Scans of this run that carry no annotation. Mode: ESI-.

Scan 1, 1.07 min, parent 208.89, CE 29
190.84 100
208.89 88

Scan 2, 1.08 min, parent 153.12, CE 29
50.78 34
51.81 98
99.89 24
100.90 17
107.90 4
108.82 4
109.97 2
133.99 5
134.92 4
152.89 100

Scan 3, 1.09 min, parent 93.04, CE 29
60.08 1
92.78 100

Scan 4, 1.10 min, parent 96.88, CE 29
52.75 4
96.66 100

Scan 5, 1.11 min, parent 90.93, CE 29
58.97 1
59.90 1
90.80 100

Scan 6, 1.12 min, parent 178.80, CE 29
86.82 2
88.81 8
118.76 6
130.68 4
134.83 100
142.73 13
160.97 20

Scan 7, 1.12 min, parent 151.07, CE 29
50.38 2
89.01 1
98.74 1
99.72 17
100.59 1
105.85 1
106.84 2
108.01 1
118.72 3
121.86 6
122.84 1
131.11 3
132.07 3
132.98 10
135.76 4
150.87 100

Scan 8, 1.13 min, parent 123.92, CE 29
61.74 100
78.90 12
79.68 64
103.86 3
104.98 7
123.85 19

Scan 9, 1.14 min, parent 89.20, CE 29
87.95 11
88.72 100

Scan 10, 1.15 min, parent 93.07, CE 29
72.91 1
92.74 100

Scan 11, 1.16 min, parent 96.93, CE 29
52.73 3
96.65 100

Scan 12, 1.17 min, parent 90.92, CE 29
60.98 1
73.02 1
90.84 100

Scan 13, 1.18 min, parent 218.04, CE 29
120.76 100

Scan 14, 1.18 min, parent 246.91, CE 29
160.93 38
203.04 100
228.10 2
228.97 3

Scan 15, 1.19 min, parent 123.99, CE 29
61.82 100
79.54 87
92.92 2
104.88 6
123.77 16

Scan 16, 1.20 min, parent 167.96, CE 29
116.97 2
123.82 100
134.81 3
138.95 4
147.78 87
148.94 6

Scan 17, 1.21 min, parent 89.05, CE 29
70.91 1
88.72 100

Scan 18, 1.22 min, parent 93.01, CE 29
60.96 1
73.88 1
89.91 1
92.75 100

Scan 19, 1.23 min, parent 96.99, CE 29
52.74 3
96.75 100

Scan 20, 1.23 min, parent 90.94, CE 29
58.93 1
90.86 100

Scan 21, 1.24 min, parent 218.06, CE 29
87.74 2
120.77 100
121.79 2
145.93 2

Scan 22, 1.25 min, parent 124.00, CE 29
61.72 100
79.62 81
91.79 5
92.89 3
103.87 2
104.95 9
123.83 20

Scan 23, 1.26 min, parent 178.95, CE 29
86.70 14
88.82 12
92.77 5
106.50 2
112.96 4
116.80 2
118.73 14
130.77 5
134.76 100
135.93 3
142.77 22
149.04 3
160.93 33
162.94 29

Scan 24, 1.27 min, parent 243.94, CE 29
79.69 2
80.77 4
95.79 51
110.00 2
117.96 69
118.95 6
161.85 8
163.99 60
164.84 6
181.98 4
197.95 9
225.96 100
227.03 11

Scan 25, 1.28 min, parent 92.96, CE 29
59.96 1
61.94 1
73.89 1
92.74 100

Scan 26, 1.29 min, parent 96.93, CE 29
52.78 3
96.74 100

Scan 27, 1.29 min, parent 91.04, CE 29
60.90 1
90.83 100

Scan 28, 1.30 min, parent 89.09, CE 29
87.88 12
88.81 100

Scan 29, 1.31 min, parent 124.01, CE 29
61.75 100
79.56 79
92.85 3
103.88 3
104.89 8
105.80 2
123.98 20

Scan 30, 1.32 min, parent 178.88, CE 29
86.86 3
88.74 10
112.74 3
118.94 9
130.85 2
134.75 100
142.88 13
148.97 3
160.94 30
162.96 2
178.90 3

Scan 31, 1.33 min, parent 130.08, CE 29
84.71 1
129.94 100

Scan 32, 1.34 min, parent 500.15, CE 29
179.02 4
208.08 5
222.43 7
223.09 100
224.11 8
276.09 8
294.06 35
295.15 4
338.15 7
385.09 19
386.13 3
438.05 2
456.27 5

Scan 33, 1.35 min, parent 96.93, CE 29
52.71 4
96.62 100

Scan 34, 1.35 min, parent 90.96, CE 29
89.93 11
90.82 100

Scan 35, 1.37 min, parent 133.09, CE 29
131.92 1
132.91 100

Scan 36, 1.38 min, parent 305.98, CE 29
132.90 14
165.02 5
189.08 28
189.97 100
244.98 17
250.77 18
261.09 17
263.07 4
277.24 17
279.04 4
281.21 5
282.04 7
287.09 8
288.17 13
289.23 35
291.20 14
306.10 48

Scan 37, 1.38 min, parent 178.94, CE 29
88.84 6
112.88 2
118.83 5
130.86 2
132.94 100
134.15 3
134.80 20
142.90 10
148.87 10
160.83 20

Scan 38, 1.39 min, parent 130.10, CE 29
84.87 1
100.85 1
110.96 1
111.92 1
113.03 1
129.76 100

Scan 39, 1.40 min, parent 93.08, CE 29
58.95 1
60.89 1
72.90 1
73.90 1
92.72 100

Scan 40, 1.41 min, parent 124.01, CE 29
61.66 100
79.65 69
91.91 2
104.00 2
104.95 8
105.99 3
123.76 18

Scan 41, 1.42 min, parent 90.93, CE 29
90.28 43
90.94 100

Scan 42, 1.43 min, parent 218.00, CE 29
87.76 100
145.92 6

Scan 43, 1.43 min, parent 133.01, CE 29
132.94 100

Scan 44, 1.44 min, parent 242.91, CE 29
96.74 7
162.88 85
170.86 100
199.94 3

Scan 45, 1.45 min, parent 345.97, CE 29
210.91 100
211.91 2

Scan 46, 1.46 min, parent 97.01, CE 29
52.68 4
96.75 100

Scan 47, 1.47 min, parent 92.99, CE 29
72.95 1
89.87 1
92.79 100

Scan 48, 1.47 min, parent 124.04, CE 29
61.70 100
78.19 2
79.57 80
103.87 4
104.81 8
123.99 19

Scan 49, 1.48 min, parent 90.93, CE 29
76.87 1
90.80 100

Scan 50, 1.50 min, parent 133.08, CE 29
86.92 1
88.93 1
103.92 1
105.10 1
114.90 1
132.82 100

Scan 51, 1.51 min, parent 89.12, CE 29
87.86 12
88.70 100

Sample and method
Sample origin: Nicotiana tabacum
Preparation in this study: Lyophilized leaf (6 mg) extracted in methanol with recovery standards on a MicroLab STAR system; split for LC and GC. LC-MS on Thermo LTQ in positive and negative ion modes.
Material: leaf
Method: LC-MS negative ion mode, Thermo LTQ
Strain: White Burley
Project: M-CMV infected Nicotiana tabacum
Accession: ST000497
